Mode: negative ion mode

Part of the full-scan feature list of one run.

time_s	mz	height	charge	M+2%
980	1077.777	4.8e1	-	-
980	127.874	1.9e1	-	-
980	1079.782	1.7e1	-	-
981	756.503	1.3e1	-	-
981	1026.547	4.4e1	1	-
981	496.349	4.3e1	-	-
981	605.277	4.3e1	-	-
981	929.701	3.9e1	-	-
981	681.528	2.8e1	-	-
982	656.504	2.7e1	-	-
982	483.344	2.4e1	-	-
982	701.500	1.7e1	-	-
982	155.865	1.7e1	-	-
982	1077.800	4.8e1	-	-
982	698.500	3.2e1	-	-
982	630.406	2.7e1	-	-
982	339.197	2.0e1	-	-
982	178.842	1.4e1	-	-
983	917.689	4.6e1	-	-
983	846.625	4.5e1	-	-
983	101.932	3.4e1	-	-
983	1063.749	3.3e1	-	-
983	234.819	2.5e1	-	-
983	923.669	2.4e1	-	-
983	729.515	1.8e1	-	-
983	1079.802	3.0e1	-	-
983	641.440	3.0e1	-	-
984	925.666	2.3e1	-	-
984	848.600	1.5e1	-	-
984	1026.530	3.8e1	-	-
984	507.356	1.6e1	-	-
984	118.899	1.3e1	-	-
985	699.511	3.7e1	-	-
985	153.869	3.0e1	-	-
985	895.716	2.9e1	-	-
985	114.935	1.2e1	-	-
985	897.670	4.3e1	-	-
985	889.686	4.1e1	-	-
985	113.924	2.9e1	-	-
985	925.237	2.3e1	-	-
985	321.223	2.1e1	-	-
985	493.344	1.6e1	-	-
985	461.364	1.1e1	-	-
986	1037.757	1.5e1	-	-
986	929.677	5.4e1	-	-
986	686.502	2.8e1	-	-
986	871.647	2.1e1	-	-
986	709.502	1.6e1	-	-
986	991.721	1.4e1	-	-
986	1006.690	1.4e1	-	-
987	575.428	4.6e1	-	-
987	978.707	3.7e1	-	-
987	492.101	3.1e1	-	-
987	656.151	2.4e1	-	-
987	1093.819	2.0e1	-	-
987	940.673	1.9e1	-	-
987	739.329	1.8e1	-	-
987	551.400	1.2e1	-	-
988	614.465	4.8e1	-	-
988	883.655	2.0e1	-	-
988	817.600	1.6e1	-	-
988	155.870	1.5e1	-	-
988	1439.984	1.3e1	-	-
988	543.429	1.1e1	-	-
988	641.450	4.5e1	-	-
988	943.740	4.3e1	-	-
988	127.870	1.1e1	-	-
989	900.662	3.0e1	-	-
989	125.927	2.0e1	-	-
989	1078.793	5.1e1	-	-
989	1064.772	4.5e1	-	-
989	1026.521	3.6e1	-	-
989	132.867	3.6e1	-	-
989	123.903	2.5e1	-	-
989	859.632	2.1e1	-	-
989	135.896	2.1e1	-	-
989	924.680	1.9e1	-	-
989	920.700	1.3e1	-	-
990	925.223	2.8e1	-	-
990	740.321	2.6e1	-	-
990	437.331	4.1e1	-	-
990	1035.790	3.2e1	-	-
990	249.151	2.3e1	-	-
990	223.832	1.9e1	-	-
990	881.656	1.8e1	-	-
990	1135.845	1.6e1	-	-
991	144.921	2.8e1	-	-
991	904.674	4.0e1	-	-
991	1049.765	3.0e1	-	-
991	494.113	2.9e1	-	-
991	642.463	2.6e1	-	-
991	847.631	2.3e1	-	-
992	889.681	4.5e1	-	-
992	1079.789	4.0e1	-	-
992	1050.773	3.5e1	-	-
992	510.343	3.2e1	-	-
992	729.518	2.3e1	-	-
992	125.897	2.1e1	-	-
992	120.995	1.9e1	-	-
992	199.854	2.9e1	-	-
992	325.186	2.7e1	-	-
992	1105.810	1.6e1	-	-
993	113.928	3.2e1	-	-
993	935.663	1.7e1	-	-
993	767.634	1.2e1	-	-
993	1001.737	1.0e1	-	-
993	164.836	4.8e1	-	-
993	699.509	4.3e1	-	-
993	1028.546	3.2e1	-	-
993	884.673	1.7e1	-	-
994	134.863	4.5e1	-	-
994	957.677	3.2e1	-	-
994	264.168	2.1e1	-	-
994	809.364	2.0e1	-	-
994	114.935	1.3e1	-	-
995	1064.761	4.7e1	-	-
995	899.649	4.4e1	-	-
995	883.652	3.8e1	-	-
995	144.925	3.2e1	-	-
995	927.680	2.7e1	-	-
995	483.330	1.8e1	-	-
995	1092.783	1.7e1	-	-
995	896.692	3.2e1	-	-
995	1036.788	3.1e1	-	-
995	942.736	2.9e1	-	-
995	454.336	2.6e1	-	-
995	125.901	2.3e1	-	-
995	1021.711	2.2e1	-	-
996	979.721	3.0e1	-	-
996	940.684	2.8e1	-	-
996	1075.771	2.2e1	-	-
996	1179.818	2.1e1	-	-
996	882.666	1.7e1	-	-
996	395.258	2.3e1	-	-
996	606.191	1.3e1	-	-
997	899.677	4.9e1	1	-
997	859.623	3.7e1	-	-
997	805.615	2.6e1	-	-
997	201.806	2.5e1	-	-
997	957.719	2.4e1	-	-
997	935.680	1.8e1	-	-
997	225.800	1.4e1	-	-
997	714.193	1.2e1	-	-
997	199.850	2.4e1	-	-
997	890.682	2.2e1	-	-
997	937.687	2.1e1	-	-
998	831.615	3.5e1	-	-
998	656.504	3.5e1	-	-
998	1093.834	2.3e1	-	-
998	1080.766	2.3e1	-	-
998	529.438	1.7e1	-	-
998	277.162	1.6e1	-	-
999	897.672	4.4e1	-	-
999	1019.715	2.8e1	-	-
999	1441.019	2.1e1	-	-
999	940.657	2.0e1	-	-
999	895.689	4.6e1	-	-
999	1035.769	4.3e1	-	-
999	144.920	3.6e1	-	-
999	1022.699	2.0e1	-	-
1000	795.599	3.1e1	-	-
1000	565.450	2.3e1	-	-
1000	889.688	5.1e1	-	-
1000	1079.787	5.1e1	-	-
1000	1065.789	5.0e1	-	-
1000	221.841	4.0e1	-	-
1000	113.926	3.9e1	-	-
1000	815.588	3.8e1	-	-
1000	101.933	3.8e1	-	-
1000	627.436	3.6e1	-	-
1000	715.507	2.8e1	-	-
1000	877.658	2.0e1	-	-
1001	641.453	3.0e1	-	-
1001	339.198	1.6e1	-	-
1001	1050.787	5.0e1	-	-
1001	132.870	4.8e1	-	-
1001	932.664	3.7e1	-	-
1001	695.499	3.4e1	-	-
1001	1133.794	2.1e1	-	-
1001	569.465	1.7e1	-	-
1001	1180.840	1.6e1	-	-
1002	885.685	5.4e1	-	-
1002	991.736	4.2e1	-	-
1002	563.445	3.7e1	-	-
1002	1135.835	2.7e1	-	-
1002	264.165	2.3e1	-	-
1002	996.755	1.1e1	-	-
1002	895.700	5.4e1	-	-
1002	468.337	4.3e1	-	-
1002	883.667	3.6e1	-	-
1002	293.177	2.4e1	-	-
1002	657.524	1.7e1	-	-
1002	153.870	1.7e1	-	-
1002	438.342	1.4e1	-	-
1003	886.672	4.4e1	-	-
1003	941.744	3.7e1	-	-
1003	349.238	2.5e1	-	-
1003	555.425	1.5e1	-	-
1003	949.697	2.2e1	-	-
1003	1009.740	2.1e1	-	-
1003	1075.804	2.1e1	-	-
1003	1136.824	1.8e1	1	-
1004	1133.808	3.3e1	-	-
1004	136.991	3.2e1	-	-
1004	395.254	2.4e1	-	-
1004	1107.787	1.5e1	-	-
1004	979.714	3.7e1	-	-
1005	466.338	5.1e1	-	-
1005	714.508	4.6e1	-	-
1005	914.664	4.9e1	-	-
1005	933.697	3.7e1	-	-
1005	932.680	2.8e1	-	-
1005	695.565	2.2e1	-	-
1005	753.523	1.4e1	-	-
1006	807.626	3.0e1	-	-
1006	1438.012	2.7e1	-	-
1006	909.646	2.3e1	-	-
1006	919.674	5.2e1	-	-
1006	1111.794	2.2e1	-	-
1007	817.588	4.9e1	-	-
1007	672.492	3.9e1	-	-
1007	527.442	3.4e1	-	-
1007	905.682	3.2e1	-	-
1007	992.756	3.0e1	-	-
1007	701.520	2.0e1	-	-
1007	611.448	2.0e1	-	-
1007	1142.812	1.6e1	-	-
1007	1170.824	1.2e1	-	-
1007	653.497	3.4e1	-	-
1007	144.924	3.0e1	-	-
1007	908.682	1.1e1	-	-
1008	453.330	4.2e1	-	-
1008	686.503	3.9e1	-	-
1008	1441.032	2.7e1	-	-
1008	923.677	2.4e1	-	-
1008	1022.732	2.8e1	-	-
1008	201.807	1.7e1	-	-
1009	896.713	3.2e1	-	-
1009	994.720	2.3e1	-	-
1009	1102.781	1.7e1	-	-
1009	123.904	1.6e1	-	-
1009	321.219	1.4e1	-	-
1010	1134.840	3.4e1	-	-
1010	667.491	3.0e1	-	-
1010	1107.793	2.3e1	-	-
1010	1035.766	5.0e1	-	-
1010	942.739	3.8e1	-	-
1010	1134.813	3.0e1	-	-
1010	221.839	2.6e1	-	-
1010	961.669	2.5e1	-	-
1010	1131.773	2.0e1	-	-
1010	924.706	1.7e1	-	-
1010	747.505	1.6e1	-	-
1011	897.674	5.1e1	-	-
1011	1033.765	4.4e1	-	-
1011	805.608	4.4e1	-	-
1011	325.185	3.0e1	-	-
1011	1097.778	2.9e1	-	-
1011	1061.764	2.6e1	-	-
1011	1081.788	1.8e1	-	-
1011	1125.782	1.5e1	-	-
1011	816.594	5.0e1	-	-
1011	527.428	4.8e1	-	-
1011	872.671	4.7e1	-	-
1011	1019.731	3.4e1	-	-
1011	957.696	2.9e1	-	-
1011	947.684	2.5e1	-	-
1011	1020.712	2.4e1	-	-
1011	629.450	2.3e1	-	-
1011	793.610	2.2e1	-	-
1012	991.743	5.2e1	-	-
1012	523.361	5.2e1	-	-
1012	613.450	4.9e1	-	-
1012	132.867	4.1e1	-	-
1012	641.433	3.9e1	-	-
1012	896.688	3.4e1	-	-
1012	890.694	3.1e1	-	-
1012	843.619	2.5e1	-	-
1012	466.336	5.1e1	-	-
1012	727.506	4.5e1	-	-
1012	797.594	3.8e1	-	-
1012	574.447	3.2e1	-	-
1012	1135.846	3.2e1	-	-
1012	883.666	3.2e1	-	-
1012	135.894	3.2e1	-	-
1013	1122.839	4.2e1	-	-
1013	1147.819	3.0e1	-	-
1013	713.190	2.4e1	-	-
1013	1098.791	2.3e1	-	-
1013	1183.791	2.1e1	-	-
1013	1011.741	1.9e1	-	-
1013	1169.794	1.6e1	-	-
1013	1035.750	5.1e1	-	-
1013	816.611	4.7e1	-	-
1013	1021.722	3.8e1	-	-
1013	693.514	3.3e1	-	-
1013	1080.797	2.9e1	1	-
1013	1034.747	2.8e1	-	-
1013	715.513	2.7e1	-	-
1013	164.840	2.2e1	-	-
1013	823.644	1.6e1	-	-
1014	468.327	3.6e1	-	-
1014	846.629	3.0e1	-	-
1014	562.204	2.8e1	-	-
1014	1109.804	2.6e1	-	-
1014	745.537	2.0e1	-	-
1014	832.607	4.9e1	-	-
1014	1051.779	4.7e1	-	-
1014	118.900	2.2e1	-	-
1014	510.340	1.5e1	-	-
1015	1033.747	3.8e1	-	-
1015	627.437	3.5e1	-	-
1015	1442.032	2.6e1	-	-
1015	1023.726	2.2e1	-	-
1015	853.654	2.0e1	-	-
1015	1149.848	1.9e1	-	-
1015	759.593	3.1e1	-	-
1015	587.401	2.2e1	-	-
1015	1142.809	1.6e1	-	-
1016	845.608	4.3e1	-	-
1016	578.449	3.6e1	-	-
1016	790.543	2.6e1	-	-
1016	781.601	2.4e1	-	-
1016	1094.790	2.0e1	-	-
1016	886.680	5.3e1	-	-
1016	599.398	5.2e1	-	-
1016	1092.792	3.2e1	-	-
1016	695.539	2.8e1	-	-
1016	1169.841	1.4e1	-	-
1017	799.596	2.7e1	-	-
1017	994.755	1.9e1	-	-
1017	293.178	3.1e1	-	-
1017	909.686	2.1e1	-	-
1018	845.625	4.9e1	-	-
1018	979.705	3.5e1	-	-
1018	453.334	3.1e1	-	-
1018	339.204	1.9e1	-	-
1018	897.664	5.0e1	-	-
1018	1022.721	2.9e1	-	-
1019	789.568	3.6e1	-	-
1019	569.447	2.1e1	-	-
1020	1109.806	2.9e1	-	-
1020	1099.785	1.8e1	-	-
1021	643.455	3.1e1	-	-
1021	940.722	3.0e1	-	-
1021	1153.828	2.2e1	-	-
1021	1111.808	1.8e1	-	-
1021	925.677	5.3e1	-	-
1021	932.674	4.2e1	-	-
1021	955.710	2.5e1	-	-
1022	135.897	4.8e1	-	-
1022	681.514	4.3e1	-	-
1022	874.667	3.8e1	-	-
1022	691.540	3.1e1	-	-
1022	830.613	2.9e1	-	-
1022	920.683	2.6e1	-	-
1022	1009.746	2.5e1	-	-
1022	507.388	2.4e1	-	-
1022	1081.790	2.3e1	-	-
1022	1439.020	2.2e1	-	-
1022	1067.765	1.9e1	-	-
1022	727.503	4.2e1	-	-
1022	932.705	4.1e1	-	-
1022	586.363	3.6e1	-	-
1022	803.577	3.1e1	-	-
1022	153.872	2.2e1	-	-
1022	1097.740	1.7e1	-	-
1022	735.491	1.5e1	-	-
1023	1005.733	5.3e1	1	-
1023	914.683	5.1e1	-	-
1023	871.660	4.8e1	-	-
1023	817.604	3.9e1	-	-
1023	1091.812	3.6e1	-	-
1023	1034.757	2.7e1	-	-
1023	745.569	2.2e1	-	-
1023	1123.861	2.1e1	-	-
1023	1048.781	2.1e1	-	-
1023	1133.822	4.1e1	-	-
1023	1094.810	2.8e1	1	-
1023	1075.762	2.6e1	-	-
1023	987.683	2.3e1	-	-
1024	795.596	4.3e1	-	-
1024	1037.754	3.2e1	-	-
1024	137.893	2.8e1	-	-
1024	926.709	2.7e1	-	-
1024	118.901	2.5e1	-	-
1024	325.188	2.5e1	-	-
1024	219.839	2.3e1	-	-
1024	1142.819	2.0e1	-	-
1024	656.464	2.0e1	-	-
1024	823.648	1.3e1	-	-
1024	904.678	5.3e1	-	-
1024	1136.841	2.2e1	-	-
1024	891.691	2.1e1	-	-
1025	627.449	4.8e1	-	-
1025	805.613	4.6e1	-	-
1025	919.670	4.6e1	-	-
1025	681.522	3.5e1	-	-
1025	843.627	3.1e1	-	-
1025	1076.789	2.8e1	-	-
